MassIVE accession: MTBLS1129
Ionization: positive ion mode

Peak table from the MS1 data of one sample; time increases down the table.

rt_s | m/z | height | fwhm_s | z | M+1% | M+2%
245 | 527.340 | 1.0e4 | 2 | 3 | 123 | -
245 | 524.664 | 9.5e3 | 2 | - | - | -
245 | 518.154 | 8.4e3 | 2 | - | - | -
245 | 788.987 | 8.0e3 | 2 | - | - | -
245 | 525.323 | 7.6e3 | 2 | 3 | 135 | -
245 | 527.839 | 6.6e3 | 2 | - | - | -
245 | 633.782 | 6.5e3 | 3 | - | - | -
245 | 624.780 | 6.2e3 | 2 | - | - | -
245 | 642.588 | 6.0e3 | 2 | - | - | -
245 | 524.501 | 5.8e3 | 2 | 3 | 130 | -
245 | 623.359 | 5.6e3 | 2 | - | - | -
245 | 520.654 | 5.6e3 | 2 | - | - | -
245 | 627.383 | 4.7e3 | 1 | - | - | -
245 | 639.597 | 3.0e4 | 3 | 1 | 36 | -
245 | 794.235 | 2.6e4 | 2 | 2 | 119 | -
245 | 634.797 | 2.3e4 | 2 | - | - | -
245 | 625.994 | 2.2e4 | 2 | - | - | -
245 | 631.588 | 2.2e4 | 3 | - | - | -
245 | 638.804 | 2.2e4 | 2 | - | - | -
245 | 534.840 | 2.0e4 | 2 | 3 | 58 | -
245 | 535.503 | 2.0e4 | 3 | 3 | 119 | -
245 | 635.000 | 1.8e4 | 3 | - | - | -
245 | 528.330 | 1.8e4 | 3 | 3 | 64 | -
245 | 528.162 | 1.7e4 | 3 | 3 | 98 | -
245 | 534.678 | 1.4e4 | 2 | 3 | 155 | -
245 | 639.795 | 1.3e4 | 2 | - | - | -
245 | 634.595 | 1.3e4 | 3 | - | - | -
245 | 532.829 | 1.2e4 | 2 | 3 | 54 | -
245 | 532.011 | 1.2e4 | 3 | - | - | -
245 | 528.990 | 1.1e4 | 3 | 3 | 91 | -
245 | 635.789 | 1.1e4 | 2 | 1 | 64 | -
245 | 532.173 | 1.1e4 | 2 | - | - | -
245 | 635.199 | 1.0e4 | 2 | - | - | -
245 | 644.394 | 9.6e3 | 2 | - | - | -
245 | 626.785 | 9.1e3 | 2 | - | - | -
245 | 633.387 | 7.5e3 | 1 | - | - | -
245 | 798.471 | 7.3e3 | 2 | - | - | -
245 | 624.585 | 7.1e3 | 2 | - | - | -
245 | 531.838 | 6.3e3 | 2 | 2 | 83 | -
245 | 529.988 | 6.2e3 | 2 | - | - | -
245 | 651.592 | 6.1e3 | 2 | - | - | -
245 | 789.236 | 5.9e3 | 2 | - | - | -
245 | 787.211 | 5.5e3 | 2 | - | - | -
246 | 535.668 | 3.1e4 | 2 | - | - | -
246 | 542.181 | 3.0e4 | 3 | 3 | 62 | -
246 | 804.757 | 3.0e4 | 3 | - | - | -
246 | 640.191 | 2.8e4 | 3 | - | - | -
246 | 805.242 | 2.6e4 | 3 | 2 | 128 | -
246 | 643.604 | 2.5e4 | 3 | - | - | -
246 | 542.839 | 2.5e4 | 3 | 3 | 120 | -
246 | 639.993 | 2.2e4 | 2 | - | - | -
246 | 647.609 | 2.1e4 | 3 | - | - | -
246 | 643.803 | 2.0e4 | 3 | - | - | -
246 | 542.015 | 2.0e4 | 2 | 3 | 105 | -
246 | 543.833 | 1.7e4 | 3 | 3 | 69 | -
246 | 536.496 | 1.7e4 | 3 | 1 | 31 | -
246 | 544.003 | 1.7e4 | 3 | 2 | 33 | -
246 | 543.340 | 1.4e4 | 2 | - | - | -
246 | 643.403 | 1.4e4 | 2 | - | - | -
246 | 536.002 | 1.2e4 | 2 | - | - | -
246 | 648.602 | 1.2e4 | 2 | - | - | -
246 | 540.001 | 1.2e4 | 2 | 3 | 84 | -
246 | 532.662 | 1.1e4 | 3 | 3 | 95 | -
246 | 644.595 | 1.1e4 | 2 | - | - | -
246 | 644.009 | 1.1e4 | 2 | - | - | -
246 | 635.992 | 9.4e3 | 2 | - | - | -
246 | 798.216 | 8.1e3 | 2 | 2 | 68 | -
246 | 633.588 | 7.7e3 | 2 | - | - | -
246 | 537.159 | 7.7e3 | 2 | 3 | 70 | -
246 | 635.394 | 7.0e3 | 2 | - | - | -
246 | 541.162 | 6.4e3 | 2 | - | - | -
246 | 809.222 | 6.3e3 | 2 | - | - | -
246 | 540.503 | 6.2e3 | 2 | 2 | 105 | -
246 | 660.395 | 6.2e3 | 1 | - | - | -
246 | 648.399 | 3.2e4 | 3 | 1 | 40 | -
246 | 657.209 | 3.0e4 | 2 | - | - | -
246 | 656.415 | 2.3e4 | 3 | - | - | -
246 | 648.799 | 2.1e4 | 3 | - | - | -
246 | 546.680 | 2.0e4 | 3 | 3 | 50 | -
246 | 549.352 | 1.9e4 | 3 | 2 | 87 | -
246 | 652.607 | 1.8e4 | 3 | - | - | -
246 | 540.167 | 1.6e4 | 3 | - | - | -
246 | 539.345 | 1.3e4 | 2 | 3 | 64 | -
246 | 652.209 | 1.3e4 | 2 | - | - | -
246 | 657.406 | 1.3e4 | 3 | - | - | -
246 | 652.807 | 1.2e4 | 2 | - | - | -
246 | 806.730 | 1.1e4 | 2 | 2 | 53 | -
246 | 817.491 | 1.1e4 | 2 | 2 | 91 | -
246 | 539.174 | 1.0e4 | 2 | 3 | 134 | -
246 | 644.794 | 9.6e3 | 2 | - | - | -
246 | 544.662 | 9.3e3 | 2 | - | - | -
246 | 651.393 | 7.1e3 | 2 | - | - | -
246 | 660.785 | 7.0e3 | 1 | - | - | -
246 | 642.390 | 6.9e3 | 2 | - | - | -
246 | 660.586 | 6.3e3 | 1 | - | - | -
246 | 660.200 | 6.3e3 | 2 | - | - | -
246 | 649.978 | 5.7e3 | 2 | - | - | -
246 | 628.186 | 5.3e3 | 1 | - | - | -
246 | 549.686 | 3.2e4 | 3 | - | - | -
246 | 550.178 | 3.2e4 | 3 | 3 | 100 | -
246 | 551.173 | 2.6e4 | 3 | - | - | -
246 | 652.408 | 2.5e4 | 3 | - | - | -
246 | 816.250 | 2.5e4 | 3 | 2 | 142 | -
246 | 658.001 | 2.3e4 | 3 | - | - | -
246 | 657.602 | 2.1e4 | 2 | - | - | -
246 | 547.506 | 1.6e4 | 3 | - | - | -
246 | 554.673 | 1.5e4 | 2 | 3 | 107 | -
246 | 547.337 | 1.3e4 | 3 | 3 | 129 | -
246 | 661.011 | 1.3e4 | 2 | - | - | -
246 | 658.203 | 1.2e4 | 2 | - | - | -
246 | 653.401 | 1.1e4 | 2 | - | - | -
246 | 546.517 | 1.1e4 | 2 | 3 | 144 | -
246 | 551.507 | 1.0e4 | 2 | - | - | -
246 | 553.847 | 1.0e4 | 2 | - | - | -
246 | 662.406 | 9.7e3 | 2 | - | - | -
246 | 552.167 | 9.1e3 | 2 | - | - | -
246 | 820.482 | 8.6e3 | 2 | - | - | -
246 | 553.170 | 7.9e3 | 2 | - | - | -
246 | 548.167 | 7.6e3 | 2 | - | - | -
246 | 642.193 | 7.4e3 | 2 | - | - | -
246 | 658.783 | 7.3e3 | 1 | - | - | -
246 | 653.600 | 7.1e3 | 2 | - | - | -
246 | 811.001 | 6.5e3 | 2 | 2 | 126 | -
247 | 826.014 | 3.3e4 | 3 | 2 | 148 | -
247 | 666.012 | 2.9e4 | 3 | - | - | -
247 | 666.607 | 2.9e4 | 2 | - | - | -
247 | 565.843 | 2.7e4 | 1 | 3 | 68 | -
247 | 556.689 | 2.7e4 | 3 | 3 | 152 | -
247 | 558.015 | 2.4e4 | 3 | 3 | 74 | -
247 | 827.257 | 2.4e4 | 3 | 2 | 129 | -
247 | 665.222 | 2.4e4 | 3 | - | - | -
247 | 661.214 | 2.3e4 | 3 | - | - | -
247 | 666.808 | 2.3e4 | 2 | - | - | -
247 | 670.018 | 2.0e4 | 2 | - | - | -
247 | 554.021 | 2.0e4 | 3 | 2 | 38 | -
247 | 661.417 | 2.0e4 | 3 | - | - | -
247 | 666.406 | 1.9e4 | 3 | - | - | -
247 | 554.184 | 1.9e4 | 3 | - | - | -
247 | 554.842 | 1.5e4 | 3 | 3 | 71 | -
247 | 828.742 | 1.4e4 | 2 | - | - | -
247 | 666.211 | 1.4e4 | 2 | - | - | -
247 | 670.416 | 1.3e4 | 2 | - | - | -
247 | 828.498 | 1.2e4 | 3 | 2 | 89 | -
247 | 558.844 | 1.1e4 | 2 | - | - | -
247 | 662.204 | 1.1e4 | 2 | - | - | -
247 | 555.670 | 1.1e4 | 2 | - | - | -
247 | 661.616 | 1.1e4 | 2 | - | - | -
247 | 667.008 | 1.1e4 | 3 | - | - | -
247 | 669.813 | 9.7e3 | 2 | - | - | -
247 | 560.675 | 8.4e3 | 3 | - | - | -
247 | 831.488 | 8.1e3 | 2 | - | - | -
247 | 831.739 | 7.8e3 | 2 | - | - | -
247 | 651.195 | 7.6e3 | 1 | - | - | -
247 | 671.211 | 7.4e3 | 2 | - | - | -
247 | 257.979 | 6.1e3 | 3 | - | - | -
247 | 564.027 | 3.2e4 | 3 | 3 | 144 | -
247 | 837.023 | 2.8e4 | 3 | 1 | 49 | 70
247 | 674.818 | 2.8e4 | 3 | - | - | -
247 | 562.180 | 2.3e4 | 3 | - | - | -
247 | 674.025 | 1.9e4 | 3 | - | - | -
247 | 561.354 | 1.9e4 | 3 | 3 | 77 | -
247 | 675.213 | 1.9e4 | 2 | - | - | -
247 | 670.221 | 1.7e4 | 2 | - | - | -
247 | 562.014 | 1.4e4 | 2 | 3 | 115 | -
247 | 561.189 | 1.3e4 | 2 | 3 | 158 | -
247 | 566.676 | 1.2e4 | 2 | - | - | -
247 | 675.015 | 1.1e4 | 2 | - | - | -
247 | 675.812 | 1.0e4 | 2 | - | - | -
247 | 842.496 | 8.7e3 | 1 | - | - | -
247 | 679.420 | 8.2e3 | 4 | - | - | -
247 | 842.743 | 8.2e3 | 1 | - | - | -
247 | 568.013 | 7.6e3 | 2 | - | - | -
247 | 567.847 | 6.2e3 | 1 | 3 | 160 | -
247 | 559.669 | 6.0e3 | 1 | - | - | -
247 | 559.506 | 5.9e3 | 1 | - | - | -
247 | 677.610 | 5.8e3 | 2 | - | - | -
247 | 683.024 | 3.3e4 | 3 | - | - | -
247 | 573.186 | 3.1e4 | 2 | - | - | -
247 | 571.365 | 2.9e4 | 2 | 2 | 107 | -
247 | 848.027 | 2.9e4 | 2 | 1 | 54 | -
247 | 683.623 | 2.8e4 | 3 | 1 | 35 | -
247 | 573.019 | 2.3e4 | 3 | 3 | 119 | -
247 | 684.217 | 2.2e4 | 3 | - | - | -
247 | 849.272 | 2.2e4 | 3 | 2 | 153 | -
247 | 568.690 | 2.2e4 | 3 | 3 | 78 | -
247 | 572.035 | 2.1e4 | 2 | - | - | -
247 | 682.831 | 2.1e4 | 2 | - | - | -
247 | 684.019 | 1.8e4 | 3 | - | - | -
247 | 569.518 | 1.8e4 | 2 | - | - | -
247 | 678.822 | 1.7e4 | 2 | - | - | -
247 | 573.519 | 1.6e4 | 2 | 2 | 53 | -
247 | 679.025 | 1.5e4 | 3 | - | - | -
247 | 568.532 | 1.3e4 | 3 | - | - | -
247 | 569.352 | 1.3e4 | 3 | 3 | 149 | -
247 | 839.750 | 1.3e4 | 3 | - | - | -
247 | 850.759 | 1.2e4 | 2 | - | - | -
247 | 574.179 | 1.2e4 | 2 | - | - | -
247 | 582.687 | 1.1e4 | 3 | - | - | -
247 | 851.006 | 1.0e4 | 2 | - | - | -
247 | 679.228 | 9.7e3 | 2 | - | - | -
